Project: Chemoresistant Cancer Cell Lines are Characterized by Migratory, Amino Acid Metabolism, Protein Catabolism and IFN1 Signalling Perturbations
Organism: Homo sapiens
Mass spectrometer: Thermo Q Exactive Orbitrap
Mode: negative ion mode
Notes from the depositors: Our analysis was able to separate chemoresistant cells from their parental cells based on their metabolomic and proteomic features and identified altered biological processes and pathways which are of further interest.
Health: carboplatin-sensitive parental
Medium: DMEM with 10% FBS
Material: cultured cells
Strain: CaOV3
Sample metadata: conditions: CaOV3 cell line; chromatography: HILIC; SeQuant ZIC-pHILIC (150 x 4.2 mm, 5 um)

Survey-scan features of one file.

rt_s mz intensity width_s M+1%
950 125.0057 6.2e5 23 -
950 431.9098 6.2e5 10 -
950 416.9603 5.7e5 6 -
951 421.9272 3.7e6 12 -
951 127.8970 3.1e6 135 -
951 216.9702 3.0e6 16 -
951 399.9453 1.6e6 12 -
951 483.9297 1.3e6 14 -
951 590.9047 8.8e5 10 -
951 568.9233 7.7e5 9 -
951 761.8010 6.6e5 8 -
951 359.0053 6.2e5 8 -
951 758.7508 6.0e5 10 -
951 238.0302 6.0e5 11 -
951 613.7987 6.0e5 13 -
951 149.9863 5.7e5 8 -
952 229.9712 4.6e6 13 -
952 161.0453 2.9e6 46 -
952 377.9383 2.8e6 12 -
952 315.9632 2.3e6 13 -
952 91.0284 1.8e6 64 -
952 250.9393 1.8e6 26 -
952 378.9772 1.2e6 9 -
952 207.0247 1.1e6 15 -
952 293.9812 6.4e5 12 -
952 570.9331 6.2e5 5 -
952 296.9066 6.1e5 15 -
952 326.9631 5.8e5 4 -
952 380.9874 5.5e5 9 -
952 611.8738 5.5e5 13 -
953 231.0593 2.4e6 8 -
953 369.4060 1.9e6 12 -
953 251.0315 1.3e6 8 -
953 127.0012 1.1e6 22 -
953 655.8371 1.0e6 11 -
953 548.9525 7.9e5 5 -
953 422.3883 7.4e5 12 -
953 468.1284 6.6e5 13 -
954 188.0173 4.6e6 13 7
954 443.9096 3.9e6 12 -
954 209.9993 2.4e6 10 -
954 505.9093 2.1e6 12 -
954 216.0483 2.1e6 11 -
954 527.8910 1.9e6 11 -
954 89.0353 1.2e6 11 -
954 633.8552 1.0e6 9 -
954 376.9672 6.3e5 12 -
954 411.3968 6.2e5 8 -
954 356.9741 5.4e5 11 -
955 126.0169 2.5e6 12 -
955 284.0982 1.2e6 11 -
955 317.9638 8.7e5 5 -
955 483.8999 8.3e5 9 -
956 191.0213 1.7e6 16 -
956 273.9740 1.3e6 13 -
956 246.9418 1.3e6 16 -
956 446.9519 1.0e6 11 -
956 256.2358 9.2e5 43 -
957 145.9833 2.7e6 27 -
957 207.9411 1.3e6 16 -
957 464.9382 9.6e5 11 -
957 209.9380 8.5e5 15 -
957 463.9194 7.6e5 10 -
957 845.7851 6.6e5 11 -
958 211.9995 4.1e6 16 -
958 269.9419 2.2e6 16 -
958 146.0278 1.8e6 14 -
958 227.2012 1.4e6 241 -
958 291.9233 1.2e6 19 -
958 339.9461 6.1e5 8 -
958 211.9368 5.5e5 13 -
958 269.7450 5.5e5 9 -
959 442.9558 2.3e6 10 17
959 192.0133 1.2e6 16 -
959 176.0713 1.2e6 112 -
959 271.9383 1.2e6 19 -
959 466.9347 8.9e5 9 -
959 163.9632 7.0e5 20 -
959 169.8492 5.7e5 27 -
959 251.9919 5.7e5 14 -
960 87.0085 2.1e6 77 -
960 89.0188 1.6e6 17 -
960 273.9374 7.4e5 17 -
960 423.9284 7.4e5 14 -
960 325.9032 6.9e5 15 -
960 229.0113 6.9e5 23 -
961 233.9813 1.4e6 15 -
961 293.9203 7.2e5 19 -
961 344.0955 5.6e5 12 -
961 322.1136 2.0e6 12 16
962 175.0244 1.3e6 11 -
963 255.2324 4.7e6 245 -
965 168.0274 8.0e5 37 -
967 89.0191 1.3e6 24 -
967 89.0339 1.1e6 10 -
967 435.0962 7.3e5 9 -
967 245.1024 7.0e5 16 -
968 328.0580 9.6e5 32 -
970 216.8300 3.1e6 93 -
970 351.1149 9.4e5 9 -
970 267.7475 7.2e5 16 -
971 176.8169 3.9e6 15 -
971 329.1324 2.1e6 15 15
971 259.0219 1.5e6 26 -
971 89.0352 1.2e6 5 -
971 341.1084 8.2e5 17 -
971 182.8102 5.6e5 15 -
972 180.8126 3.1e6 16 -
972 156.9428 8.6e5 20 -
972 365.1194 7.7e5 14 23
972 164.0713 6.4e5 87 -
973 146.0456 2.2e6 47 -
973 416.8408 1.3e6 16 -
973 355.0406 6.3e5 11 -
974 350.8694 1.5e6 13 -
974 241.0591 9.6e5 12 -
974 288.8955 7.6e5 21 -
975 310.8770 2.8e6 16 -
975 333.0586 2.1e6 12 -
975 469.1661 8.3e5 16 26
976 244.9053 3.7e6 19 -
976 383.1122 3.0e6 15 19
976 94.9803 2.7e6 120 -
976 405.0941 9.9e5 12 23
976 307.0793 5.8e5 36 -
976 372.8773 5.6e5 14 -
977 88.0402 6.4e5 46 -
978 264.9079 1.2e6 8 -
978 208.9829 8.1e5 12 -
978 206.9108 5.9e5 22 -
979 306.0760 3.9e6 68 -
979 224.9154 3.3e6 8 -
979 178.9337 7.8e5 25 -
979 330.8796 6.4e5 7 -
980 158.9437 4.4e6 10 -
980 352.0617 1.6e6 12 -
980 136.9618 1.3e6 12 -
980 280.8818 9.5e5 9 -
980 346.8536 5.8e5 9 -
981 118.9513 2.2e6 13 -
981 180.9516 2.1e6 13 -
981 216.9279 1.3e6 10 -
981 187.0008 8.1e5 14 -
981 260.8920 5.8e5 7 -
981 406.0745 1.7e6 9 11
981 89.0334 1.0e6 5 -
981 210.0379 8.0e5 12 -
981 450.0385 6.7e5 8 -
981 414.0623 6.3e5 13 -
981 276.8662 5.9e5 7 -
982 188.0561 2.8e6 12 -
982 174.9176 2.8e6 17 -
982 487.3046 2.5e6 28 -
982 166.9957 1.9e6 12 -
982 428.0563 1.4e6 9 -
982 194.9462 9.8e5 11 -
983 240.8894 2.2e6 13 -
983 264.1084 1.5e6 11 -
983 368.0353 8.3e5 11 -
983 144.0662 7.7e5 14 -
983 444.0304 5.7e5 9 -
984 430.0363 6.7e5 13 -
986 346.0539 2.8e6 12 14
986 182.9698 1.0e6 11 -
986 289.0325 5.6e5 14 -
987 274.1404 5.6e5 14 -
988 326.8508 9.9e5 17 -
988 218.8278 6.6e5 51 -
990 200.9416 2.7e6 32 -
990 256.8630 1.7e6 15 -
990 89.0186 9.4e5 30 -
990 234.7610 6.6e5 56 -
992 196.9255 1.9e6 37 -
992 244.9313 8.9e5 30 -
992 156.9516 8.2e5 28 -
992 90.0275 4.3e6 50 -
992 260.8793 2.2e6 20 -
992 103.0034 1.6e6 10 -
992 134.9253 1.4e6 41 -
992 342.8247 1.4e6 16 -
992 232.7633 9.2e5 56 -
992 89.0196 8.9e5 15 -
992 305.7629 7.6e5 67 -
993 138.9412 4.6e6 31 -
993 351.1036 1.8e6 11 14
993 168.9903 1.5e6 14 -
993 304.8691 1.1e6 17 -
993 332.0384 8.8e5 14 -
996 227.7931 2.8e6 80 -
996 282.8871 1.5e6 36 -
996 404.8245 8.0e5 16 -
997 100.9853 4.6e6 10 -
997 190.8916 2.1e6 39 -
997 230.7658 5.9e5 48 -
998 133.0004 1.9e6 7 -
998 183.1386 7.0e5 107 -
998 312.8296 5.8e5 20 -
999 276.8530 3.2e6 44 -
1000 292.9079 8.9e5 8 -
1000 210.9621 7.9e5 14 -
